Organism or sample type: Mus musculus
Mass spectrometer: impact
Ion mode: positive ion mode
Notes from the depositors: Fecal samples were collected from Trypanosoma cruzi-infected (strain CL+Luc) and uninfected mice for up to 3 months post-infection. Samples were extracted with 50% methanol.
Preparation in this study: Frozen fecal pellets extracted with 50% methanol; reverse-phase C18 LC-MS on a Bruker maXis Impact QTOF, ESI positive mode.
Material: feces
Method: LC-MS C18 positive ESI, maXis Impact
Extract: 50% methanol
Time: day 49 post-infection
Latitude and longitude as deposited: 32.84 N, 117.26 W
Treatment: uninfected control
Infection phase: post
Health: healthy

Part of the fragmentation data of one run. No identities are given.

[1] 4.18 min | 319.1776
strong (>30%): 148.0792 164.0745 166.0899 194.0846
medium (5-30%): 106.0697 124.0795 134.0636 135.0721 136.0795 138.0949 149.0849 176.0738
weak (<5%): 120.0834 132.0863 145.1065 150.0947 259.1472 273.1609

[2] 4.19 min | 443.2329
strong (>30%): 145.0328 177.0585
medium (5-30%): 137.0638 149.0625 159.0947 178.0617 250.1463 267.1736
weak (<5%): 109.0688 117.0373

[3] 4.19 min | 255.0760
strong (>30%): 137.0276 181.0686 199.0788 227.0730 237.0563
medium (5-30%): 85.0370 91.0593 145.0350 147.1193 153.0755 154.0749 157.0683 171.0845 200.0793 209.0762

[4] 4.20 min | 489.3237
strong (>30%): 86.1010 120.0855 233.1684 261.1629 263.1418
medium (5-30%): 70.0706 87.1053 116.0739 159.0964 166.0889 170.0640 184.0786 185.1670 188.0743 199.1824 213.1626 227.1784 229.1577 234.1704 262.1675 264.1420 302.1512 345.1472
weak (<5%): 110.0763 130.0668 138.0602 147.1202 159.1209 168.0698 175.1154 182.0854 245.1324 303.1476 345.2102 363.2102 486.3165

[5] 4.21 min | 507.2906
strong (>30%): 126.0262 221.1567 382.2615
medium (5-30%): 85.0336 93.0740 119.0898 120.0875 123.0844 137.1001 144.1060 162.1166 175.1521 185.1353 193.1619 203.1466 222.1605 323.1896 346.1713 381.2776 383.2639 435.2560
weak (<5%): 109.1059 111.0837 125.1004 133.1069 143.0903 161.1363 204.1484 328.1586 384.2658 448.2016

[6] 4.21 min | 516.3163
strong (>30%): 126.0261 337.2551 462.2699
medium (5-30%): 128.0222 135.1207 145.1053 147.1208 159.1204 161.1367 173.1359 175.1163 175.1517 177.1313 185.1358 199.1518 208.0667 209.1362 211.1510 213.1669 227.1459 227.1831 241.1603 288.1294 300.1295 309.2596 314.1441 319.2451 320.2475 338.2582 355.2654 356.2687 450.2703 463.2718 464.2692 480.2799 481.2845

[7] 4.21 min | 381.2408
strong (>30%): 147.1209 175.1152 193.1257 345.2096 363.2171
medium (5-30%): 81.0762 91.0588 95.0910 105.0752 107.0907 119.0889 121.1044 133.1075 135.0890 147.0486 148.1238 151.0792 157.1057 165.1309 176.1168 194.1300 245.1200 301.1591 346.2084 364.2234
weak (<5%): 121.0685 131.0764 137.0624 159.0864 159.1199 235.1487 263.1292 273.1598 281.1884 299.2010 327.1992

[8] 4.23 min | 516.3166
strong (>30%): 126.0259 337.2553 462.2696
medium (5-30%): 121.1046 133.1051 135.1199 145.1049 147.1205 149.1358 159.1207 161.1362 173.1355 175.1161 175.1518 177.1308 185.1363 189.1309 199.1510 208.0676 209.1363 213.1664 227.1480 227.1832 241.1618 288.1293 300.1287 309.2603 314.1441 319.2443 320.2505 338.2578 355.2653 356.2683 463.2727 480.2790 481.2817

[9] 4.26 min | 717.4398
strong (>30%): 213.1640 229.1580
medium (5-30%): 86.1019 120.0846 132.1055 185.1685 209.0929 214.1656 230.1610 277.1222 340.1900 358.1993 360.2309 361.2324 461.2822 489.2720 490.2776
weak (<5%): 70.0704 186.1705 249.1260 376.1901 462.2755

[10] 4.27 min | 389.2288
strong (>30%): 317.1961 331.2128
medium (5-30%): 81.0757 95.0886 105.0765 107.0898 109.1058 119.0907 123.1215 125.0668 126.0267 133.1039 137.0651 137.0997 143.0889 145.1052 147.0832 147.1168 149.0621 149.1378 153.0990 161.0627 166.0942 183.1208 202.0395 205.1614 213.1188 213.1663 215.1442 231.1182 244.0460 253.0903 285.1155 313.1091 318.1973 371.2652

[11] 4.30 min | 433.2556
strong (>30%): 361.2219
medium (5-30%): 362.2269
weak (<5%): 363.2283

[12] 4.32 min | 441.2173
strong (>30%): 145.0324 177.0585
medium (5-30%): 178.0616 265.1576
weak (<5%): 117.0378 146.0357 149.0641

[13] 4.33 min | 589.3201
strong (>30%): 343.1678
medium (5-30%): 344.1715 466.2348 467.2426

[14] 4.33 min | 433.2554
strong (>30%): 361.2216
medium (5-30%): 86.1015 109.1059 119.0907 121.1051 133.1052 229.0765 247.0888 351.1856 362.2253 369.1966 375.2391
weak (<5%): 95.0906 107.0908 120.0711 130.0699 132.0897 145.1048 147.1192 149.1344 159.1189 161.0999 180.1072 201.1291 227.0617 229.1575 244.1397 253.1960 271.1216 273.1738 295.2091 307.1323 317.1653 333.1705 379.3025 387.2112

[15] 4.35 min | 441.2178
strong (>30%): 145.0321 177.0581
medium (5-30%): 178.0617 265.1580 269.1914
weak (<5%): 117.0377 149.0643 251.1817

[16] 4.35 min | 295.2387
strong (>30%): 110.0647 124.0801 125.0866 151.1155 164.0744 211.1253 285.1634
medium (5-30%): 79.0594 81.0755 83.0900 93.0748 105.0742 107.0883 120.0476 120.0828 121.1057 126.0935 136.0801 162.1165 179.1470 180.1059 181.9823 199.9937 212.1313 218.0011 225.1410 239.1568 265.1404 269.1291 270.1380 271.1449 279.1509 283.1494 284.1543 286.1662 293.2162

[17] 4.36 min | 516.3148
strong (>30%): 126.0259 227.1461 335.2391 337.2536 353.2496 462.2694
medium (5-30%): 116.0759 132.1053 145.1055 147.1197 159.1203 161.1366 175.1164 185.1358 199.1512 208.0665 211.1523 213.1664 223.1537 225.1644 229.1581 241.1617 253.1574 317.2298 319.2437 336.2427 343.1680 344.1788 345.1479 355.2639 460.2533 463.2689 478.2638 479.2711 480.2787 496.2746

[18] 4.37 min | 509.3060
strong (>30%): 126.0262 259.1936 384.2776
medium (5-30%): 85.0331 144.1059 162.1161 177.1674 180.1051 187.1517 195.1794 297.2083 325.2047 330.1748 348.1857 383.2912 385.2802
weak (<5%): 86.0381 121.1040 223.1722 240.1974 241.1847 260.1960 298.2104 331.1797 343.1709 343.2104 385.1424

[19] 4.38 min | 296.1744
strong (>30%): 124.0800 125.0859 211.1257 285.1635
medium (5-30%): 83.0905 96.0862 110.0651 126.0943 136.0795 162.1142 164.0752 180.1054 199.9945 212.1302 225.1403 226.1477 239.1565 269.1307 270.1390 271.1429 272.1533 283.1464 284.1523 286.1630
weak (<5%): 85.0318 106.0700 108.0866 145.1056 157.1036 162.0921 197.1133 253.1342 264.1273 282.1384 287.1665

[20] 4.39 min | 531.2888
strong (>30%): 127.0904 148.0066 159.0949 243.1395 258.1622 286.1579 450.2996 451.3281 472.1998 486.2642
medium (5-30%): 86.1018 107.0903 120.0844 126.0264 150.0045 177.0597 187.0912 229.1604 245.1937 255.2156 262.1818 272.1749 285.1588 329.0637 336.2681 347.1860 353.2498 370.1691 404.2887 406.2570 406.3102 452.3268 468.2520 487.2640 514.2574 529.2614

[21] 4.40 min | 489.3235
strong (>30%): 120.0850 233.1679 261.1623
medium (5-30%): 86.1012 116.0751 229.1578 234.1716 262.1658
weak (<5%): 121.0877

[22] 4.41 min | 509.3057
strong (>30%): 85.0323 126.0255 180.1058 255.1747 384.2764 385.1396 507.3160
medium (5-30%): 86.1012 109.1047 110.0753 123.0621 130.0912 135.1193 137.0649 144.0846 152.0829 156.0797 159.1203 161.1381 164.0749 166.0911 167.0717 177.1675 187.1514 195.1774 198.0893 259.1933 293.2137 297.2127 325.1736 330.1742 348.1830 382.2669 383.2973 385.2825 471.2870

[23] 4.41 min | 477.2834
strong (>30%): 405.2481
medium (5-30%): 81.0709 84.0857 110.0758 124.0807 126.0249 131.0915 133.1043 137.0641 143.0892 145.1064 147.0832 156.0881 159.1219 163.1154 180.1010 181.0540 185.1345 201.1332 223.1499 227.1789 229.0877 241.1257 301.1661 347.2118 351.1808 356.1638 369.1905 406.2510 475.2623
weak (<5%): 85.0318 161.1346 193.1233 303.1983 341.1790

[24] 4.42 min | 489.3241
strong (>30%): 86.1011 120.0847 233.1681 261.1628
medium (5-30%): 116.0746 121.0890 229.1579 234.1708 262.1656

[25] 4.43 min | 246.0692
strong (>30%): 228.0504
medium (5-30%): 182.0636 184.0795 194.0629 204.0515 212.0733 229.0523
weak (<5%): 154.0679 159.0309 166.0668 176.0567 199.0649 200.0573 213.0790 246.0663

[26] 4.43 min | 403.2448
strong (>30%): 331.2116
medium (5-30%): 332.2152

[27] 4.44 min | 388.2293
strong (>30%): 81.0744 95.0881 105.0731 109.1068 117.0727 119.0906 121.1060 123.1213 129.0775 133.1033 135.1218 137.1051 139.1163 141.0959 144.0885 145.1053 147.1228 149.1025 149.1358 151.0810 159.1219 161.1360 171.1208 180.1087 189.1293 197.1398 199.1539 251.1870 266.1438 275.2036 291.1883 309.1926 353.2488 353.2828 371.2561 372.2753

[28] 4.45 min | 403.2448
strong (>30%): 331.2120
medium (5-30%): 332.2158

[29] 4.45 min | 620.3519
strong (>30%): 206.1208 277.1938 454.2714 472.2818
medium (5-30%): 207.1248 250.1465 278.1971 307.2039 373.1787 425.2466 442.2703 455.2703 456.2648 464.2203 465.2280 466.2355 467.2410 468.2494 473.2846 477.9915 540.0062 558.0176 591.3207
weak (<5%): 107.0545 236.1317 393.9739 415.9764 443.2737 474.2877 589.3014

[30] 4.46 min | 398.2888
strong (>30%): 131.0744
medium (5-30%): 103.0799 132.0761 331.2108 381.3139
weak (<5%): 59.0573 95.0902 104.0832 105.0741 117.0964 144.0861 145.1047 147.0850 189.1178 309.0808 361.2860 363.2928 364.2830 396.2450

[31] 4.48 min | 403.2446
strong (>30%): 331.2118
medium (5-30%): 332.2152

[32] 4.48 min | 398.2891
strong (>30%): 131.0746
medium (5-30%): 103.0797 331.2120
weak (<5%): 85.0689 132.0798

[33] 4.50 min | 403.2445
strong (>30%): 331.2117
medium (5-30%): 332.2154

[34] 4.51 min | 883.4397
strong (>30%): 323.0943 439.1885 617.2511 618.2535
medium (5-30%): 250.1476 267.1734 315.1362 324.0974 422.1625 440.1912 493.1989 589.2558 590.2609 619.2568
weak (<5%): 137.0635 298.1104 423.1657 494.2014

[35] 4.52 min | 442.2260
strong (>30%): 137.0642 250.1469 323.0941
medium (5-30%): 105.0741 107.0896 130.0898 133.1070 147.1187 157.1053 177.0587 179.0745 183.1241 201.0582 251.1498 256.0630 265.0884 267.1722 271.2062 275.1821 291.0668 298.1085 323.0450 324.0977 353.2499 371.2656 422.1638 439.1856 439.3228 440.1975
weak (<5%): 130.0697 135.1212 187.1490 227.1483 255.1783 315.1414 439.2751

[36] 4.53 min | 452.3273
strong (>30%): 110.0756 133.0324 137.0640 156.0808 253.1969 406.3076
medium (5-30%): 95.0638 95.0902 107.0907 112.0920 115.0918 121.1063 133.1033 135.1222 145.1071 147.1221 157.0813 157.1056 159.1208 165.0595 175.0426 177.0592 211.1547 213.1645 215.1820 227.1807 239.1813 271.2067 287.2042 351.0833 395.2940 397.3109 407.3050 408.3199 415.3229 450.3010

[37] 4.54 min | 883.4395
strong (>30%): 323.0930 439.1872 617.2505 618.2543
medium (5-30%): 137.0641 250.1467 267.1736 298.1088 315.1365 324.0970 422.1620 423.1640 437.1760 440.1927 493.1981 589.2568 590.2606 615.2349 619.2574
weak (<5%): 201.0573 291.0684 316.1409 325.1029 347.1615 420.1469 421.1772 494.2000 616.2356

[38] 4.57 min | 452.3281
strong (>30%): 110.0754 156.0813 253.1977 397.3111 406.3093 415.3206
medium (5-30%): 107.0901 119.0892 133.1048 135.1201 137.0634 145.1032 147.1199 159.1203 161.1354 171.1208 173.1349 185.1357 199.1518 213.1675 215.1843 227.1834 241.1965 254.2049 255.2150 271.2083 281.2305 287.2071 339.2727 377.2422 379.3039 395.2989 407.3102 408.3268 449.2648 450.2937

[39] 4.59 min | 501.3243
strong (>30%): 217.1727 245.1678 273.1627
medium (5-30%): 86.1018 98.1013 116.0751 132.0847 134.1002 218.1761 229.1565 246.1715 274.1678
weak (<5%): 159.1234 337.2578 345.1487 462.2729 463.2740

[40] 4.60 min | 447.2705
strong (>30%): 375.2373
medium (5-30%): 133.1057 159.1199 231.0506 253.1985 260.0400 271.2111 376.2397 397.3092
weak (<5%): 95.0913 119.0886 121.1025 134.0295 136.0653 137.0632 140.1098 143.0926 145.1049 147.1208 156.0815 161.1352 173.1355 175.1511 187.1540 201.1687 211.1514 227.1835 242.0287 251.1809 267.1754 287.2090 319.1098 379.3004 389.2531 395.2958 445.2546
